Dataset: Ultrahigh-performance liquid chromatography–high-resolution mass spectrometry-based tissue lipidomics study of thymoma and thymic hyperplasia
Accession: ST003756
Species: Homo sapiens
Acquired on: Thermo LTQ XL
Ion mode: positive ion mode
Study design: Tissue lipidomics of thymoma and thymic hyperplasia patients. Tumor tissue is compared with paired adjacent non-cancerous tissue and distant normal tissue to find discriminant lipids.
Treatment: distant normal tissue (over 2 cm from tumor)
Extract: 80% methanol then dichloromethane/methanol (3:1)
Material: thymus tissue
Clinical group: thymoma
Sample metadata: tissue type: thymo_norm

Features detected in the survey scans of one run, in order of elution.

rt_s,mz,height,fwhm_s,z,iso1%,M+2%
6,145.169,6.7e4,17,-,-,-
6,246.242,3.2e3,27,-,-,-
11,113.107,5.8e4,23,-,-,-
12,115.122,5.2e4,25,-,-,-
12,196.798,4.8e3,5,-,-,-
12,198.682,2.7e3,6,-,-,-
15,117.138,5.1e4,22,-,-,-
15,196.803,4.0e3,5,-,-,-
16,273.493,3.4e3,7,-,-,-
19,461.270,3.2e3,27,-,-,-
20,144.138,3.0e3,22,-,-,-
22,517.427,3.2e3,9,-,-,-
23,196.798,4.8e3,7,-,-,-
23,352.247,2.8e3,26,-,-,-
25,531.348,5.6e3,27,-,-,-
25,102.129,4.7e3,9,-,-,-
25,654.328,2.9e3,7,-,-,-
26,384.346,4.0e4,13,-,-,-
26,430.407,1.4e4,19,-,-,-
26,457.434,4.0e3,9,-,-,-
26,488.392,3.4e3,8,-,-,-
26,431.382,3.2e3,25,-,-,-
26,149.128,2.7e3,6,-,-,-
28,527.660,7.4e4,3,3,61,-
28,760.460,6.6e4,4,2,56,-
28,512.984,6.6e4,4,3,54,-
28,557.011,5.4e4,4,3,83,-
28,571.685,3.2e4,7,3,85,-
28,498.642,2.1e4,6,-,-,-
28,483.633,1.9e4,8,-,-,-
28,256.175,1.6e4,3,-,-,-
29,401.261,4.6e4,6,-,-,-
29,782.472,3.1e4,8,2,59,-
29,518.315,2.8e4,8,-,-,-
29,629.382,2.5e4,9,-,-,-
29,586.360,1.7e4,5,3,93,-
30,379.248,4.8e4,6,-,-,-
30,672.920,4.8e4,4,-,-,-
30,399.246,4.5e4,6,-,-,-
30,738.459,4.1e4,4,-,-,-
30,421.258,3.9e4,8,-,-,-
30,716.946,3.4e4,8,-,-,-
30,443.270,3.4e4,7,-,-,-
30,692.403,3.2e4,8,-,-,-
30,540.830,2.7e4,8,2,53,-
30,357.235,2.3e4,5,-,-,-
31,106.086,7.3e4,5,-,-,-
31,300.184,6.3e4,4,-,-,-
31,300.189,5.8e4,8,-,-,-
31,150.112,5.5e4,4,-,-,-
31,584.363,5.1e4,6,-,-,-
31,696.433,4.9e4,6,1,32,-
31,652.420,3.9e4,6,-,-,-
31,628.390,3.6e4,4,-,-,-
31,648.377,3.2e4,7,-,-,-
31,256.161,2.8e4,5,-,-,-
31,717.434,2.8e4,9,-,-,-
31,496.302,2.5e4,9,-,-,-
31,415.250,2.4e4,7,-,-,-
31,445.286,1.8e4,9,2,81,-
31,379.751,1.0e4,6,-,-,-
32,525.285,6.7e4,4,-,-,-
32,273.493,5.1e4,13,-,-,-
32,650.904,4.2e4,5,-,-,-
32,334.112,3.8e4,6,-,-,-
32,108.071,3.1e4,6,-,-,-
32,423.273,3.0e4,8,-,-,-
32,198.687,2.9e4,9,-,-,-
32,377.233,2.4e4,6,-,-,-
32,560.324,2.4e4,6,-,-,-
32,696.447,2.4e4,7,-,-,-
32,604.352,2.3e4,7,-,-,-
32,415.254,2.2e4,6,-,-,-
32,455.288,2.1e4,5,-,-,-
32,784.487,1.9e4,8,-,-,-
32,740.461,1.8e4,10,-,-,-
32,487.296,1.7e4,5,-,-,-
32,467.299,1.6e4,6,-,-,-
32,119.078,1.6e4,4,-,-,-
32,761.461,1.4e4,6,-,-,-
32,498.648,1.2e4,4,-,-,-
33,371.226,7.9e4,7,1,29,-
33,371.221,7.9e4,5,1,29,-
33,198.692,5.4e4,5,-,-,-
33,606.214,5.3e4,5,1,42,-
33,196.154,4.8e4,7,-,-,-
33,389.267,4.8e4,4,-,-,-
33,389.245,4.7e4,3,-,-,-
33,794.755,3.9e4,10,-,-,-
33,504.335,3.9e4,9,-,-,-
33,429.227,3.5e4,4,-,-,-
33,314.217,3.5e4,5,-,-,-
33,965.757,2.9e4,4,-,-,-
33,443.772,2.9e4,4,-,-,-
33,162.112,2.7e4,8,-,-,-
33,386.238,2.6e4,4,-,-,-
33,415.244,2.6e4,6,-,-,-
33,158.963,2.4e4,6,-,-,-
33,416.247,2.3e4,5,-,-,-
33,196.878,2.1e4,9,-,-,-
33,306.263,2.0e4,6,-,-,-
33,401.764,1.9e4,6,-,-,-
33,780.455,1.8e4,7,-,-,-
33,198.698,1.8e4,7,-,-,-
33,358.243,1.6e4,5,-,-,-
33,204.122,1.6e4,6,-,-,-
33,504.301,1.4e4,4,-,-,-
33,190.772,1.3e4,9,-,-,-
34,283.741,7.1e4,5,-,-,-
34,373.262,6.5e4,8,-,-,-
34,327.194,5.7e4,5,-,-,-
34,345.238,5.2e4,5,-,-,-
34,189.052,5.0e4,4,-,-,-
34,564.370,4.7e4,5,-,-,-
34,372.222,3.5e4,3,-,-,-
34,198.694,3.3e4,5,-,-,-
34,459.279,3.1e4,4,-,-,-
34,465.284,2.6e4,8,-,-,-
34,618.084,2.4e4,4,-,-,-
34,585.358,1.8e4,8,-,-,-
34,257.222,1.7e4,3,-,-,-
35,388.238,4.7e4,4,-,-,-
35,202.216,4.3e4,5,-,-,-
35,344.195,3.8e4,6,-,-,-
35,585.284,3.8e4,6,-,-,-
35,198.689,3.1e4,15,-,-,-
35,283.166,2.6e4,8,-,-,-
35,344.289,2.4e4,7,-,-,-
35,174.937,2.2e4,5,-,-,-
35,196.719,1.6e4,11,-,-,-
35,461.312,1.5e4,13,-,-,-
35,196.800,6.1e4,5,-,-,-
35,216.196,2.2e4,4,-,-,-
35,256.189,2.2e4,6,-,-,-
35,230.175,2.0e4,5,-,-,-
35,273.254,1.9e4,4,-,-,-
35,285.253,1.3e4,4,-,-,-
35,198.683,1.2e4,16,-,-,-
36,334.295,3.2e4,10,-,-,-
36,244.191,2.7e4,6,-,-,-
36,741.136,2.6e4,8,-,-,-
36,712.133,1.3e4,9,-,-,-
36,786.170,1.2e4,4,-,-,-
37,460.249,5.2e4,4,1,44,-
37,239.212,2.5e4,5,-,-,-
37,274.296,2.4e4,6,-,-,-
37,869.375,2.3e4,4,-,-,-
37,770.487,2.3e4,6,3,150,-
37,460.317,2.2e4,14,-,-,-
37,274.250,2.2e4,6,-,-,-
37,463.276,2.1e4,7,-,-,-
37,785.162,1.2e4,11,-,-,-
37,755.217,7.5e3,8,-,-,-
38,618.399,5.8e4,9,-,-,-
38,433.250,4.4e4,6,-,-,-
38,647.417,3.7e4,10,-,-,-
38,406.351,3.2e4,6,-,-,-
38,661.757,3.1e4,10,-,-,-
38,712.121,2.6e4,6,-,-,-
38,726.463,2.5e4,6,3,74,-
38,108.061,2.3e4,6,-,-,-
38,626.350,2.2e4,6,-,-,-
38,603.732,2.0e4,5,-,-,-
38,756.159,1.7e4,5,-,-,-
38,647.752,1.7e4,10,-,-,-
38,741.808,1.6e4,11,-,-,-
38,135.077,1.1e4,4,-,-,-
39,732.501,3.6e4,4,1,53,-
39,192.138,3.5e4,4,-,-,-
39,244.227,3.0e4,5,-,-,-
39,851.394,2.7e4,4,1,47,-
39,483.246,2.5e4,6,-,-,-
39,661.766,2.3e4,5,-,-,-
39,346.234,2.0e4,15,-,-,-
39,453.175,1.9e4,5,-,-,-
39,939.593,1.8e4,7,2,102,-
39,756.146,1.5e4,9,3,164,-
39,518.284,1.4e4,6,-,-,-
39,633.418,1.3e4,7,-,-,-
39,691.447,1.3e4,4,-,-,-
39,817.977,1.2e4,11,2,125,-
40,874.055,7.9e4,9,2,77,-
40,633.075,4.2e4,7,-,-,-
40,917.579,4.1e4,6,2,59,-
40,852.557,3.8e4,9,2,68,-
40,676.768,2.4e4,7,3,64,-
40,618.408,2.2e4,9,-,-,-
40,918.097,2.0e4,7,-,-,-
40,662.425,1.8e4,9,-,-,-
40,115.068,1.7e4,6,-,-,-
40,666.923,1.0e4,6,-,-,-
40,524.457,7.6e3,5,-,-,-
41,895.567,7.8e4,7,2,74,-
41,286.310,6.1e4,5,-,-,-
41,559.365,4.5e4,6,3,61,-
41,632.404,3.9e4,6,1,50,-
41,662.091,3.6e4,6,-,-,-
41,618.734,3.3e4,5,-,-,-
41,437.174,2.9e4,5,-,-,-
41,787.020,2.6e4,9,-,-,-
